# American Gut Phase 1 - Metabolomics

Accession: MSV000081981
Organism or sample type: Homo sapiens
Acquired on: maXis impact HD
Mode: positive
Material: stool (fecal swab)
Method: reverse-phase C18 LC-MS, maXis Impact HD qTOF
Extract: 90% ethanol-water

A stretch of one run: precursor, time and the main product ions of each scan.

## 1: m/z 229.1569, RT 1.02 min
strong (>30%): 229.1550
medium (5-30%): 77.0736 118.0648 159.9652 163.9412 182.1212 183.0035 183.1220 183.1439 186.9547 190.1206 193.1309 196.1119 204.1149

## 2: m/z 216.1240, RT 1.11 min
strong (>30%): 85.0328 90.0540 171.0739 198.0908 198.1101 216.1243
medium (5-30%): 108.0378 134.0783 176.9386

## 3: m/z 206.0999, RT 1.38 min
strong (>30%): 146.0607 188.0709
medium (5-30%): 118.0691 143.0724 144.0811 146.0413 159.0677 159.0940 161.0784 181.9528 182.9854 183.1370 195.0092 206.0966

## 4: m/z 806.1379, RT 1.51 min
strong (>30%): 185.1161
medium (5-30%): 183.0975 186.1186 252.0027 377.0015 470.1060 488.9817 572.0374 644.0128 677.0591 677.9294 730.7043 748.9094 792.2640

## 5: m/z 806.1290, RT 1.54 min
strong (>30%): 185.1145
medium (5-30%): 183.1039 249.0638 262.0673 454.0391 504.1847 530.1041 561.9768 589.4990 602.9146 644.0037 680.0082 702.1180 724.2172

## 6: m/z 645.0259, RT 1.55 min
strong (>30%): 246.9795 277.9613 295.9556 311.0614 356.0132 397.4906 402.9102 405.9912 439.8714 455.9659 481.5347 568.9532 600.1010 617.9481

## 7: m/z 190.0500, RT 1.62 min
strong (>30%): 190.0513
medium (5-30%): 112.9926 116.0492 124.0103 128.0512 147.0621 162.0574 163.0308 167.9649 172.0424

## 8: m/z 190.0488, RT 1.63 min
strong (>30%): 190.0515
medium (5-30%): 99.9679 119.0686 121.9661 125.9525 128.0497 134.0145 146.0662 147.0637 153.0670 158.0289 166.9839 169.9895 173.0836

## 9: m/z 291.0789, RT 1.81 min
strong (>30%): 289.0885
medium (5-30%): 115.0091 134.0272 137.0799 214.0571 229.0815 231.0848 240.1022 246.1360 251.0778 265.0792 265.1015 273.2594 289.1284

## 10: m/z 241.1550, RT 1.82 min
strong (>30%): 89.0596 90.0641 133.0843 134.0884
medium (5-30%): 91.0648 115.0501 135.0936 151.0976 153.1036 176.1084 178.1250 196.1283 239.1474 241.1530

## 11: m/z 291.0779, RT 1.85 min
strong (>30%): 289.0908 291.0818
medium (5-30%): 84.0455 205.1006 218.0648 221.0712 222.0591 231.0820 243.0807 245.0715 248.0271 265.0944 265.1159 283.0728

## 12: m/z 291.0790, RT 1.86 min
strong (>30%): 289.0927 291.0802
medium (5-30%): 113.9939 115.0045 133.0182 151.0241 163.0234 166.9715 177.0438 199.0526 221.0699 247.0945 274.0622 276.8332

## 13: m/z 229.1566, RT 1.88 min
strong (>30%): 86.0974 116.0708 229.1538
medium (5-30%): 87.1022 119.0010 139.0558 167.0670 181.9497 199.0835 214.9967
weak (<5%): 102.0667 115.0047 163.0569 204.9419

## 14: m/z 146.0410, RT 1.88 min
strong (>30%): 141.0490 146.0434
medium (5-30%): 88.9890 110.0212 113.0380 114.9728 116.9976 117.0287 119.0038 126.0435 130.0867 133.0199 135.0541 139.0889

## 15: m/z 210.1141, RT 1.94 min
strong (>30%): 210.1172
medium (5-30%): 96.0439 109.0665 122.0724 133.0722 154.0622 164.0404 165.0466 166.0657 173.0582 177.0907 189.1268 192.0134 195.1248

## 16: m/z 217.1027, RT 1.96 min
strong (>30%): 217.1063
medium (5-30%): 86.0611 90.0559 134.8836 136.0370 147.0728 161.0677 195.0736 198.1561 200.0047 200.1304 209.0565

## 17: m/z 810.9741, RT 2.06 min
strong (>30%): 138.0547 170.0807 188.0931 608.2278
medium (5-30%): 126.0570 128.0690 168.0656 186.0787 189.0982 204.0831 405.1526 421.1436 608.7569 609.2226

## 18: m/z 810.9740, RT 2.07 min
strong (>30%): 138.0548 170.0824 188.0923 608.2280
medium (5-30%): 126.0569 128.0715 146.0829 168.0672 189.0954 204.0890 218.0656 405.1469 421.1454 609.2333

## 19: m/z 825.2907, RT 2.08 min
strong (>30%): 128.0732 138.0550 170.0826 188.0920
medium (5-30%): 217.2721 279.1419 289.1871 413.1489 421.1442 608.2311 628.7275 630.2271 635.2063 823.2938

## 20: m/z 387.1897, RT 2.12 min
strong (>30%): 387.1848
medium (5-30%): 86.0975 93.0702 141.1031 200.1424 227.0359 228.1333 246.9251 275.1311 297.1604 313.0930 346.6540 369.1801 385.2223

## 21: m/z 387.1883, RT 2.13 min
strong (>30%): 387.1894
medium (5-30%): 115.0509 156.1416 233.0897 243.1207 273.0478 293.0168 297.1511 314.1000 320.0885 321.1914 338.0542 385.1949
weak (<5%): 192.0798

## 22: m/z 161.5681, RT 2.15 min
strong (>30%): 126.0447 139.0517 148.0588
medium (5-30%): 98.9755 109.1049 113.0192 113.0403 124.9898 145.0192
weak (<5%): 109.0348 109.0683 133.0402 134.0411 141.0529

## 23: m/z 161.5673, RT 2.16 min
strong (>30%): 126.0447 139.0531 148.0588
medium (5-30%): 100.9923 118.1270 122.0393 135.0508 145.0202 149.0528
weak (<5%): 89.0585 91.0214 97.1143 104.0296 157.0275

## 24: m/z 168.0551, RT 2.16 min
strong (>30%): 168.0559
medium (5-30%): 84.9597 126.0451 139.0541 146.0420 148.0606
weak (<5%): 88.9910 90.9523 102.9694 113.0371 118.9998 127.0074 143.9985 152.1346

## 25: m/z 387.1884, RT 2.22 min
strong (>30%): 387.1877
medium (5-30%): 132.0632 297.1577
weak (<5%): 173.1296 206.1142 227.0622 255.0650 259.1344 261.1336 272.0742 283.0763 298.1640 363.0388 369.1821

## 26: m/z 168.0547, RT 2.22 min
strong (>30%): 139.0504 168.0549
medium (5-30%): 84.9633 113.0367 122.0365 123.0450 126.0439 128.1325 130.0544 135.0477 143.9933 148.0572 149.0257 155.0482

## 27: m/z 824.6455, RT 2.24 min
strong (>30%): 138.0567 170.0818 188.0926
medium (5-30%): 128.0692 146.0837 168.0641 204.0881 218.0708 236.0780 405.1506 421.1397 608.2227 609.2390 650.2486

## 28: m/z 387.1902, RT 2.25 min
strong (>30%): 387.1868
medium (5-30%): 297.1569 363.0371
weak (<5%): 132.0621 133.1392 135.0941 202.7633 221.0874 259.1300 265.0636 283.0851 342.2234 369.1812 385.2132

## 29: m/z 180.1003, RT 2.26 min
strong (>30%): 180.1028
medium (5-30%): 120.0468 134.0515 136.1120 159.0533 174.0720

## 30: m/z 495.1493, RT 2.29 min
strong (>30%): 495.1503
medium (5-30%): 375.2011
weak (<5%): 99.0859 142.9403 149.1004 159.1317 200.0865 233.9576 337.2052 379.3810 455.0371 493.1266 493.1800 493.2438

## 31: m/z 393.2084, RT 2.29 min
strong (>30%): 393.2101
medium (5-30%): 129.1013 147.1215 148.9283 185.1319 197.0566 211.1426 222.0749 227.2050 238.1233 243.1011 280.0451 375.1870 391.1813

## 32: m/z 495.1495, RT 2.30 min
strong (>30%): 495.1485
medium (5-30%): 375.2031
weak (<5%): 136.0744 195.0592 239.0880 243.1239 327.1408 339.9929 348.1121 376.2027 395.2141 492.1670 493.1397 493.2180

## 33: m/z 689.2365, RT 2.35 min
strong (>30%): 365.1497 689.2354
medium (5-30%): 183.0693 201.0838 207.0563 219.0911 233.0695 251.0793 277.0973 299.0790 321.1224 349.1828 366.1519 381.0520

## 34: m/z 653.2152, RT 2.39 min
strong (>30%): 111.1181
medium (5-30%): 112.1218 127.1119 213.1629 220.9696 301.1111 309.1003 327.1097
weak (<5%): 147.0762 198.9877 217.1298 309.0677 325.0944 651.1156

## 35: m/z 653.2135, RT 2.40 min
strong (>30%): 111.1175 309.0997
medium (5-30%): 112.1225 127.1114 310.0995 327.1145
weak (<5%): 127.0380 147.1237 198.9913 295.1402 383.0658 505.1351 592.2634 618.3885

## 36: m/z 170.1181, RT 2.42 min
strong (>30%): 152.1089 170.1189
medium (5-30%): 96.0805 109.0630 115.0555 124.0778 125.0953 142.1268 153.1123
weak (<5%): 109.0522 109.1043 110.0951 126.0902

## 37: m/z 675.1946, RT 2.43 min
strong (>30%): 220.9739 331.0859 349.0931 350.0983
medium (5-30%): 111.1169 123.0038 127.1143 185.0854 202.0603 202.9635 249.1152 251.1291 327.1114 548.2475

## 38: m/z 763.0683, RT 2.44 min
strong (>30%): 383.0708 401.0763 761.0767 763.0656
medium (5-30%): 203.0996 219.0898 221.1049 228.9669 301.0966 302.1017 319.1081 371.0811 384.0715 565.0673

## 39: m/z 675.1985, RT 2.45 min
strong (>30%): 220.9729 331.0823 349.0938
medium (5-30%): 97.0215 111.1197 202.9619 238.9877 251.1258 309.0970 332.0824 473.9444 595.1841 635.7170 673.2907

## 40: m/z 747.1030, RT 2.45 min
strong (>30%): 220.9731 349.0943 421.0042
medium (5-30%): 111.1177 229.1575 238.9866 313.0709 331.0828 332.0817 350.0869 351.1016 419.0012 423.0012 747.0999

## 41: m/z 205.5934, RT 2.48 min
strong (>30%): 161.0658 183.0790
medium (5-30%): 126.0460 139.0522 145.0177 148.0572 163.0299 181.0366 184.0822 189.0441
weak (<5%): 135.0491 179.0246 185.0734

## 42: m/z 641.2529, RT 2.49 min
strong (>30%): 371.2285
medium (5-30%): 89.0603 133.0868 156.0124 177.1125 271.0333 372.2311
weak (<5%): 134.0895 221.1393 283.1747 373.2351

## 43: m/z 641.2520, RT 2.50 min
strong (>30%): 371.2282
medium (5-30%): 89.0606 133.0869 156.0120 177.1127 271.0333 372.2313
weak (<5%): 221.1390 283.1761 327.2025 373.2332

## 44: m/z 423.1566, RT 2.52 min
strong (>30%): 421.1686
medium (5-30%): 363.1625 364.1651 423.1561

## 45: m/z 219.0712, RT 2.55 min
strong (>30%): 219.0706
medium (5-30%): 104.0315 126.0445 139.0526 146.0445 155.0490 161.0670 168.0587 176.0379 177.0047 183.1369 190.0690 203.0643 206.9950

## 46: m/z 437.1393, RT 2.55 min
strong (>30%): 177.0406 379.1335 435.2153
medium (5-30%): 184.0488 187.1072 207.0495 251.0298 251.0900 263.9524 275.0636 338.1274 358.1825 379.0833 435.1721

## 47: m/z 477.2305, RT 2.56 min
strong (>30%): 477.2295
medium (5-30%): 263.1386
weak (<5%): 94.0757 156.0767 185.0913 259.1003 264.9741 304.1184 398.2049 458.2542 460.2559 474.1784 475.2138 475.2430

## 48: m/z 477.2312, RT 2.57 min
strong (>30%): 477.2336
medium (5-30%): 89.0620 133.0867 177.1101 183.0824 243.1187 248.0887 274.1091 415.2571 416.2441 417.2276 438.0140 454.2067 475.2661

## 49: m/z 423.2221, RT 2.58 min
strong (>30%): 421.1680 423.2216
medium (5-30%): 111.0388 120.0471 143.1342 210.0254 247.0915 264.1093 299.2214 302.1022 363.1605 420.6690 421.0948 421.2679

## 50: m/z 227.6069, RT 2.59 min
strong (>30%): 161.0658 163.0291 183.0797 205.0926 207.0547
medium (5-30%): 139.0524 145.0182 174.0773 181.0393 189.0430 225.0642
weak (<5%): 100.9935 117.0385 208.0990

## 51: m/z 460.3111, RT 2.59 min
strong (>30%): 415.2545 460.3119
medium (5-30%): 89.0609 133.0868 177.1129 193.0661 195.0650 416.2537 439.2080 440.2180
weak (<5%): 149.0388 178.1154 219.0838 307.1350

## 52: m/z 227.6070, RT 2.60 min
strong (>30%): 161.0663 163.0289 183.0790 205.0919 207.0553
medium (5-30%): 119.0033 139.0513 145.0196 148.0590 174.0753 180.1030 181.0390 189.0432 225.0662

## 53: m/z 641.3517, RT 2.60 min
strong (>30%): 227.1051
medium (5-30%): 434.2299
weak (<5%): 205.0918 228.1074 229.1003 434.7315

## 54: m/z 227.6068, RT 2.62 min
strong (>30%): 161.0654 183.0789 189.0441 205.0923 207.0559
medium (5-30%): 126.0439 139.0516 145.0181 163.0292 174.0734 181.0398 225.0657
weak (<5%): 143.0028

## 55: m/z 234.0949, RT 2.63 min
strong (>30%): 234.0953
medium (5-30%): 147.0385 148.0586 161.0667 174.0744 183.0775 205.0901
weak (<5%): 146.0432 155.0462 163.0301 181.0420 181.0656 196.0885 212.0826

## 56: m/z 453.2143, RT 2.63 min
strong (>30%): 451.2159
medium (5-30%): 393.2110 453.2162
weak (<5%): 394.2137

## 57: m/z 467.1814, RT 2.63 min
strong (>30%): 465.1949 467.1823
medium (5-30%): 189.0431 207.0526 407.1914 408.1911
weak (<5%): 163.0296 233.0663 251.0810 277.0989 349.1830

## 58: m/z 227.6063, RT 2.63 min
strong (>30%): 161.0652 163.0276 183.0786 189.0433 205.0935 207.0547
medium (5-30%): 126.0459 145.0176 148.0571 162.0705 181.0380 190.0481 205.0403 225.0644

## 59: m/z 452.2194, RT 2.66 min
strong (>30%): 393.2101 452.2183
medium (5-30%): 394.2094

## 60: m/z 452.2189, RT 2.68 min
strong (>30%): 393.2122 452.2174
medium (5-30%): 92.0452 161.0729 193.1399 289.1159 354.8523 380.4591 394.2076 395.2093 407.1053 450.2382
weak (<5%): 225.0795 449.1519
